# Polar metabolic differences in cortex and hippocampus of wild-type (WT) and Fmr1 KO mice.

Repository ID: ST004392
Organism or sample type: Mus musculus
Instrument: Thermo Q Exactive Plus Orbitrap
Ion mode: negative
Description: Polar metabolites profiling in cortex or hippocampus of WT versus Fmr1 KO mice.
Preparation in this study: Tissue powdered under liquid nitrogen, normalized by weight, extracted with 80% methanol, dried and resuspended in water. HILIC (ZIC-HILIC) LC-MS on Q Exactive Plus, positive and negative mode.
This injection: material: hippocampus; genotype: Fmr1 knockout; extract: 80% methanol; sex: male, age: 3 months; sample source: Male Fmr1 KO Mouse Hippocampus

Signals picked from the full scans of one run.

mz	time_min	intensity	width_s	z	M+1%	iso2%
253.217	1.69	3.8e5	19	1	21	-
926.483	1.69	3.6e5	14	2	74	-
599.321	1.71	2.9e6	24	1	31	-
227.201	1.71	1.6e6	16	1	15	-
101.998	1.71	1.1e6	9	-	-	-
568.268	1.71	6.2e5	23	-	-	-
252.073	1.71	2.2e6	10	1	9	-
571.289	1.71	7.2e5	24	-	-	-
199.170	1.73	5.3e6	13	1	13	-
619.289	1.73	2.2e6	22	1	32	-
106.040	1.73	2.0e6	13	-	-	-
925.476	1.73	4.9e5	14	2	95	-
236.096	1.74	1.3e6	10	1	13	6
597.305	1.74	3.6e5	24	-	-	-
185.154	1.76	6.8e5	11	1	15	-
269.139	1.76	4.9e5	10	1	16	-
211.133	1.78	3.8e5	11	1	17	-
351.218	1.79	6.1e5	11	1	25	-
333.207	1.79	3.4e5	11	1	21	-
171.138	1.80	1.4e6	11	1	15	-
112.050	1.80	3.8e5	27	-	-	-
188.111	1.83	1.1e6	10	1	10	-
236.078	1.83	9.3e5	9	1	9	10
253.145	1.83	3.9e5	9	1	16	-
556.326	1.83	4.1e5	21	-	-	-
157.122	1.85	2.5e7	9	1	10	-
722.353	1.85	4.1e6	17	3	103	-
731.697	1.85	8.8e5	12	3	139	-
721.681	1.85	3.3e5	17	3	97	-
94.979	1.88	1.0e6	26	-	-	-
93.033	1.90	1.3e6	24	-	-	-
143.107	1.92	1.8e6	10	1	8	-
353.233	1.92	3.3e5	10	1	23	-
242.176	1.97	1.7e6	8	1	15	-
106.040	1.97	1.6e6	7	-	-	-
163.075	1.97	9.7e5	10	1	12	-
78.743	2.00	1.1e6	6	1	11	-
107.035	2.00	6.5e5	12	-	-	-
514.285	2.00	4.2e5	9	1	29	-
707.678	2.02	6.8e6	6	3	102	-
78.744	2.02	3.7e6	6	1	12	-
78.707	2.02	3.5e6	6	-	-	-
78.706	2.02	1.0e6	7	-	-	-
129.091	2.02	9.3e5	7	-	-	-
717.020	2.02	6.7e5	7	3	136	-
625.039	2.03	2.2e6	4	2	41	-
624.788	2.03	1.8e6	4	2	86	-
699.006	2.03	8.2e5	4	3	92	-
632.047	2.03	6.3e5	4	2	40	-
708.349	2.05	7.1e7	6	3	103	-
717.692	2.05	9.2e6	6	3	122	-
285.126	2.05	1.8e6	5	1	14	-
78.818	2.05	1.1e6	6	-	-	-
237.124	2.05	1.1e6	7	1	14	-
78.780	2.05	7.5e5	6	-	-	-
713.680	2.05	6.6e5	6	3	82	-
79.782	2.05	5.7e5	4	-	-	-
290.088	2.05	5.7e5	5	1	11	-
631.797	2.05	5.5e5	4	2	78	-
614.033	2.05	5.3e5	4	-	-	-
708.619	2.05	5.2e5	6	3	67	-
833.388	2.05	4.5e5	6	3	112	-
708.748	2.05	4.5e5	6	-	-	-
171.102	2.05	4.1e5	12	-	-	-
613.782	2.05	3.9e5	4	-	-	-
727.036	2.05	3.8e5	6	3	119	-
604.035	2.05	1.0e7	4	2	37	-
603.784	2.05	8.8e6	4	2	85	-
614.537	2.05	6.1e6	4	2	37	-
614.286	2.05	5.0e6	4	2	84	-
611.042	2.05	1.4e6	4	2	39	-
621.545	2.05	1.2e6	5	2	43	-
621.294	2.05	1.0e6	4	2	84	-
603.531	2.05	7.6e5	4	-	-	-
603.281	2.05	6.0e5	5	-	-	-
581.184	2.05	4.7e5	9	1	27	6
549.648	2.05	4.1e5	4	-	-	-
549.848	2.05	3.3e5	4	-	-	-
805.381	2.07	2.6e6	6	3	119	-
819.385	2.07	1.5e6	6	3	115	-
610.791	2.07	1.2e6	4	2	95	-
115.075	2.07	1.1e6	6	-	-	-
479.302	2.07	4.2e5	6	-	-	-
202.108	2.07	3.9e5	6	-	-	-
165.055	2.07	3.8e5	6	-	-	-
207.011	2.07	3.8e5	13	-	-	-
185.027	2.07	3.8e5	10	-	-	-
236.092	2.07	3.7e5	6	-	-	-
814.726	2.07	3.6e5	6	3	132	-
549.447	2.07	3.3e5	4	-	-	-
166.053	2.21	7.3e5	4	-	-	-
93.033	2.24	1.4e6	44	-	-	-
112.050	2.26	3.3e5	7	-	-	-
213.963	2.31	1.9e6	17	1	8	-
196.010	2.36	7.2e5	20	-	-	-
89.023	2.38	1.4e6	54	-	-	-
134.006	2.38	1.3e6	26	-	-	-
102.055	2.41	8.1e5	51	-	-	-
166.053	2.41	7.3e5	9	-	-	-
112.050	2.41	3.5e5	6	1	4	-
132.056	2.43	4.0e5	19	-	-	-
180.033	2.48	4.1e5	25	-	-	-
106.040	2.63	2.5e6	23	1	6	2
107.035	2.63	9.5e5	4	1	5	-
132.056	2.63	5.6e5	9	1	7	-
83.024	2.63	4.6e5	25	-	-	-
109.039	2.63	4.3e5	25	-	-	-
145.051	2.63	3.4e5	23	-	-	-
112.050	2.70	3.3e5	53	-	-	-
166.053	2.77	7.7e5	9	-	-	-
93.033	2.87	1.3e6	10	-	-	-
604.035	2.94	4.6e5	10	2	42	-
603.784	2.94	3.6e5	10	2	79	-
98.948	2.96	3.6e5	11	-	-	-
125.034	2.99	6.4e5	24	1	6	-
121.040	3.06	2.6e6	20	1	7	-
121.028	3.06	4.9e5	61	1	10	-
107.035	3.08	6.8e5	10	-	-	-
89.023	3.13	1.3e6	13	-	-	-
93.033	3.16	1.4e6	17	-	-	-
83.024	3.16	4.0e5	17	-	-	-
145.051	3.18	3.3e5	27	-	-	-
166.053	3.23	8.2e5	6	-	-	-
102.055	3.25	7.1e5	16	-	-	-
106.040	3.28	2.4e6	38	-	-	-
107.035	3.28	9.0e5	9	-	-	-
132.056	3.28	5.3e5	27	-	-	-
107.035	3.37	6.0e5	7	1	6	-
111.019	3.37	3.3e5	13	-	-	-
102.055	3.42	7.7e5	9	-	-	-
89.023	3.45	1.4e6	20	-	-	-
107.035	3.45	3.4e5	6	-	-	-
93.033	3.47	1.4e6	19	-	-	-
166.053	3.47	8.1e5	17	-	-	-
76.969	3.47	3.9e5	145	-	-	-
102.055	3.49	5.4e5	6	-	-	-
132.056	3.52	4.2e5	19	-	-	-
167.979	3.59	3.9e5	16	-	-	-
121.040	3.64	3.6e5	10	-	-	-
89.023	3.66	1.3e6	9	-	-	-
135.049	3.76	4.1e5	6	-	-	-
112.050	3.76	3.7e5	6	-	-	-
121.039	3.76	3.7e5	4	-	-	-
133.991	3.78	8.8e5	19	-	-	-
107.035	3.81	6.1e5	7	-	-	-
93.033	3.86	1.4e6	75	-	-	-
89.023	3.86	1.4e6	17	-	-	-
111.019	3.88	6.9e5	27	1	5	4
107.035	3.93	8.0e5	6	-	-	-
111.019	3.95	7.6e5	7	-	-	-
107.035	3.98	6.4e5	9	-	-	-
106.040	4.00	1.8e6	24	-	-	-
288.072	4.05	4.1e5	29	1	12	-
134.046	4.07	2.0e7	29	1	5	-
541.173	4.07	1.6e6	19	1	23	4
540.176	4.07	3.9e5	19	-	-	-
135.043	4.07	3.8e5	27	-	-	-
533.187	4.10	8.8e5	22	-	-	-
266.090	4.10	3.8e5	23	1	12	-
112.050	4.10	3.4e5	10	-	-	-
329.085	4.12	3.6e5	3	1	8	-
166.053	4.19	7.4e5	12	-	-	-
218.103	4.29	5.6e6	45	-	-	-
102.055	4.29	7.5e5	46	-	-	-
107.035	4.29	4.7e5	6	-	-	-
166.053	4.34	8.4e5	7	-	-	-
219.106	4.34	5.7e5	42	-	-	-
87.007	4.34	4.5e5	14	-	-	-
107.035	4.36	8.1e5	6	1	5	-
83.024	4.36	4.0e5	16	-	-	-
106.040	4.38	2.2e6	7	1	6	2
132.056	4.38	4.7e5	17	1	10	-
109.039	4.38	4.4e5	17	-	-	-
145.051	4.38	3.6e5	7	-	-	-
110.974	4.48	6.9e5	9	-	-	-
107.035	4.48	4.6e5	10	-	-	-
102.055	4.58	7.6e5	13	-	-	-
110.974	4.58	7.4e5	12	-	-	-
112.050	4.58	5.3e5	27	-	-	-
106.040	4.62	1.3e6	9	-	-	-
462.173	4.65	3.8e5	16	-	-	-
106.040	4.70	1.4e6	29	-	-	-
107.035	4.70	5.9e5	16	-	-	-
166.017	4.79	5.8e6	22	1	4	5
164.071	4.79	2.8e6	17	1	10	-
408.141	4.80	3.9e5	16	1	22	3
89.023	4.82	2.3e6	49	-	-	-
243.062	4.82	1.8e6	22	-	-	-
111.019	4.84	7.0e6	25	-	-	-
279.039	4.84	5.1e5	23	-	-	-
76.969	4.84	4.1e5	53	-	-	-
487.132	4.85	6.1e5	19	-	-	-
495.118	4.86	4.8e5	19	1	22	-
425.120	4.86	4.1e5	19	-	-	-
181.050	4.89	1.8e6	22	1	10	-
306.058	4.92	4.9e5	16	-	-	-
89.023	4.96	3.1e7	9	-	-	-
178.017	4.96	1.2e7	25	1	6	4
94.979	4.99	1.1e6	184	-	-	-
341.080	5.01	5.9e5	15	-	-	-
166.053	5.06	7.3e5	6	-	-	-
76.969	5.06	4.1e5	6	-	-	-
89.023	5.08	4.5e7	6	-	-	-
90.026	5.13	2.1e6	10	-	-	-
130.086	5.13	1.4e6	10	-	-	-
102.055	5.13	8.2e5	32	-	-	-
93.033	5.15	1.5e6	75	-	-	-
166.053	5.15	7.5e5	10	-	-	-
89.023	5.18	6.7e7	7	-	-	-
107.035	5.18	6.4e5	17	-	-	-
189.057	5.20	1.2e6	19	1	7	-
109.039	5.20	4.0e5	10	-	-	-
132.056	5.20	3.9e5	9	-	-	-
92.024	5.20	3.8e5	24	-	-	-
135.030	5.22	7.3e6	21	1	6	-
146.081	5.22	8.3e5	21	1	9	-
157.012	5.22	6.0e5	21	1	6	-
293.052	5.22	5.4e5	13	1	11	-
160.061	5.22	4.0e5	32	1	8	-
89.023	5.30	1.1e8	11	-	-	-
94.979	5.30	1.3e6	9	-	-	-
76.969	5.32	5.1e5	13	-	-	-
189.045	5.32	3.7e5	19	-	-	-
130.086	5.34	3.1e6	36	-	-	-
106.040	5.34	1.7e6	9	1	6	-
107.035	5.34	6.9e5	10	-	-	-
87.007	5.34	5.1e5	24	-	-	-
187.041	5.37	3.4e7	20	1	7	-
186.045	5.37	8.6e6	20	1	2	26
90.026	5.37	3.8e6	13	-	-	-
270.975	5.37	9.8e5	22	-	-	-
128.034	5.37	8.5e5	7	-	-	-
288.986	5.37	5.5e5	21	-	-	-
91.027	5.39	7.9e5	24	-	-	-
221.012	5.40	1.8e6	3	1	6	5
89.023	5.41	1.1e8	11	-	-	-
76.969	5.41	5.0e5	10	-	-	-
112.050	5.44	3.7e5	53	-	-	-
89.023	5.53	6.2e7	9	-	-	-
166.053	5.56	7.2e5	13	-	-	-
221.012	5.58	6.9e6	3	-	-	-
106.040	5.58	1.5e6	6	-	-	-
107.035	5.58	5.6e5	6	-	-	-
132.056	5.58	3.7e5	6	-	-	-
102.055	5.61	8.0e5	23	-	-	-
217.082	5.63	1.0e6	30	1	9	-
90.026	5.68	5.7e5	10	-	-	-
106.040	5.70	1.8e6	6	-	-	-
92.024	5.70	4.1e5	12	-	-	-
83.024	5.70	3.5e5	6	-	-	-
89.023	5.73	1.5e7	10	-	-	-
268.077	5.73	2.3e6	23	-	-	-
557.137	5.73	4.9e5	22	1	23	-
136.033	5.73	3.7e5	22	-	-	-
330.069	5.75	8.4e5	19	1	13	-
237.091	5.75	4.4e5	27	-	-	-
535.155	5.75	9.9e5	19	1	22	4
267.074	5.77	2.2e7	23	-	-	-
128.034	5.77	2.4e6	35	-	-	-
289.055	5.77	4.0e5	33	1	13	-
106.040	5.80	1.1e6	7	-	-	-
148.043	5.85	6.4e5	13	-	-	-
89.023	5.89	1.0e7	7	-	-	-
166.053	5.89	6.5e5	7	-	-	-
203.082	5.92	2.0e6	19	1	11	-
254.015	5.94	3.6e5	16	-	-	-
130.086	5.97	7.0e5	6	-	-	-
90.026	5.97	3.5e5	17	-	-	-
187.072	6.01	2.3e6	26	-	-	-
166.053	6.01	6.9e5	7	-	-	-
199.072	6.04	8.4e5	22	-	-	-
89.023	6.09	8.7e6	10	-	-	-
106.040	6.09	9.3e5	6	-	-	-
146.045	6.11	1.7e6	22	-	-	-
119.034	6.18	3.6e5	20	-	-	-
242.078	6.21	1.4e6	19	-	-	-
130.086	6.26	5.3e5	6	-	-	-
94.979	6.28	2.9e6	36	-	-	-
189.040	6.28	1.1e6	22	1	9	-
102.055	6.28	1.0e6	28	-	-	-
124.990	6.30	1.6e7	20	1	2	4
185.021	6.30	1.8e6	28	-	-	-
79.956	6.30	3.8e5	10	-	-	-
130.086	6.33	4.4e5	10	-	-	-
163.060	6.38	5.4e5	20	1	7	-
94.979	6.40	2.8e6	6	-	-	-
106.040	6.40	1.2e6	6	-	-	-
166.053	6.40	7.4e5	17	-	-	-
102.055	6.45	9.3e5	6	-	-	-
112.050	6.45	3.4e5	7	-	-	-
243.062	6.47	9.4e5	17	1	9	1
116.070	6.55	1.6e6	22	1	6	-
129.018	6.55	8.0e5	38	-	-	-
173.056	6.57	4.0e5	17	-	-	-
151.025	6.64	6.8e6	20	1	6	-
166.053	6.64	6.9e5	22	-	-	-
89.023	6.67	7.2e6	4	-	-	-
130.086	6.69	4.9e5	10	-	-	-
89.023	6.74	8.6e6	7	-	-	-
102.055	6.74	9.7e5	12	-	-	-
129.018	6.76	1.2e6	39	-	-	-
130.086	6.76	5.2e5	66	-	-	-
282.085	6.81	2.0e6	20	1	11	1
114.055	6.86	1.2e6	20	1	6	-
106.040	6.86	9.5e5	12	-	-	-
172.957	6.88	7.5e5	80	-	-	-
89.023	6.91	7.1e6	13	-	-	-
354.032	6.95	4.3e5	13	1	12	6
154.946	6.95	3.9e5	82	-	-	-
180.066	6.98	5.1e6	17	1	10	1
142.998	6.98	5.7e5	27	1	6	-
383.123	6.98	4.2e5	13	1	20	-
202.048	7.00	4.0e5	19	1	11	-
89.023	7.03	6.6e6	10	-	-	-
166.053	7.03	5.5e5	6	-	-	-
107.035	7.05	4.2e5	12	-	-	-
151.060	7.05	3.9e5	19	-	-	-
106.040	7.10	9.7e5	6	-	-	-
166.053	7.12	5.4e5	6	-	-	-
89.023	7.17	7.0e6	9	-	-	-
116.070	7.17	3.6e5	10	-	-	-
383.114	7.17	3.5e5	13	1	15	6
76.969	7.19	9.3e5	141	-	-	-
102.055	7.19	9.2e5	39	-	-	-
101.023	7.19	5.3e5	23	1	5	-
173.092	7.22	8.3e5	16	1	8	-
135.029	7.34	7.2e6	20	1	4	1
111.019	7.34	4.3e5	20	-	-	-
287.052	7.37	5.3e5	17	1	10	-
166.053	7.39	5.0e5	9	-	-	-
572.081	7.41	4.0e6	21	1	19	5
245.043	7.46	4.8e6	15	1	7	2
106.040	7.53	7.5e5	9	1	7	-
167.020	7.53	6.7e5	17	1	6	-
211.001	7.53	3.4e5	16	-	-	-
102.055	7.60	8.2e5	40	-	-	-
129.018	7.60	7.9e5	23	-	-	-
181.071	7.68	1.1e6	17	1	8	-
378.098	7.80	1.4e6	19	-	-	-
217.048	7.80	7.3e5	14	1	7	36
360.087	7.80	6.8e5	20	1	14	5
664.118	7.80	1.2e6	21	-	-	-
106.040	7.82	1.2e6	11	1	7	-
197.807	7.82	1.2e6	24	-	-	-
195.810	7.82	8.9e5	26	-	-	-
87.007	7.82	8.4e5	11	-	-	-
160.841	7.82	8.4e5	21	-	-	-
290.088	7.82	8.0e5	13	1	10	2
162.838	7.82	7.9e5	20	-	-	-
199.804	7.82	6.7e5	24	-	-	-
107.035	7.82	4.0e5	9	-	-	-
766.109	7.82	3.7e5	30	-	-	-
88.039	7.85	2.8e6	6	-	-	-
99.007	7.85	1.6e6	24	1	4	-
111.007	7.85	8.5e5	19	1	6	-
85.028	7.85	4.4e5	6	-	-	-
617.205	7.85	3.8e5	10	-	-	-
308.099	7.87	1.4e7	13	1	12	2
226.996	7.87	1.0e7	24	1	7	36
89.023	7.87	5.7e6	6	-	-	-
173.008	7.87	2.5e6	38	-	-	-
129.018	7.87	1.1e6	43	-	-	-
275.054	7.87	9.2e5	21	1	9	2
145.013	7.87	5.1e5	14	-	-	-
170.045	7.87	3.5e5	14	-	-	-
191.019	7.89	1.1e6	38	1	7	-
226.012	7.90	8.8e5	27	-	-	-
85.028	7.92	4.2e5	9	-	-	-
277.051	7.92	3.6e5	21	-	-	-
112.987	7.92	3.6e5	24	-	-	-
147.029	7.92	3.4e5	62	-	-	-
228.009	7.92	3.3e5	27	-	-	-
655.162	7.92	1.2e6	9	1	24	-
88.039	7.94	1.1e7	6	1	3	-
118.050	7.96	1.2e6	13	-	-	-
382.550	7.96	4.9e5	30	2	28	-
263.071	7.97	4.3e5	19	1	11	8
242.080	7.99	2.0e6	17	1	8	2
292.072	7.99	1.1e6	17	1	8	31
318.096	7.99	1.1e6	22	-	-	-
346.078	7.99	3.5e5	27	1	10	-
89.023	8.01	8.2e6	13	-	-	-
256.095	8.01	1.1e6	21	-	-	-
693.119	8.02	2.5e6	17	1	24	5
88.039	8.04	3.9e7	10	-	-	-
171.005	8.04	3.5e6	21	-	-	-
197.021	8.04	8.6e5	23	1	6	-
603.159	8.04	8.1e5	15	1	23	6
78.958	8.04	4.6e5	21	-	-	-
346.056	8.06	5.3e7	24	1	10	2
154.061	8.06	1.6e6	23	1	6	-
76.969	8.06	7.3e5	6	-	-	-
424.033	8.06	6.9e5	22	-	-	-
202.071	8.06	3.7e5	26	-	-	-
166.038	8.08	5.7e5	10	-	-	-
134.046	8.08	3.6e5	6	-	-	-
387.165	8.11	2.3e6	13	1	13	3
540.054	8.11	2.0e6	30	1	20	-
346.039	8.11	3.6e5	23	-	-	-
127.050	8.11	3.6e5	6	-	-	-
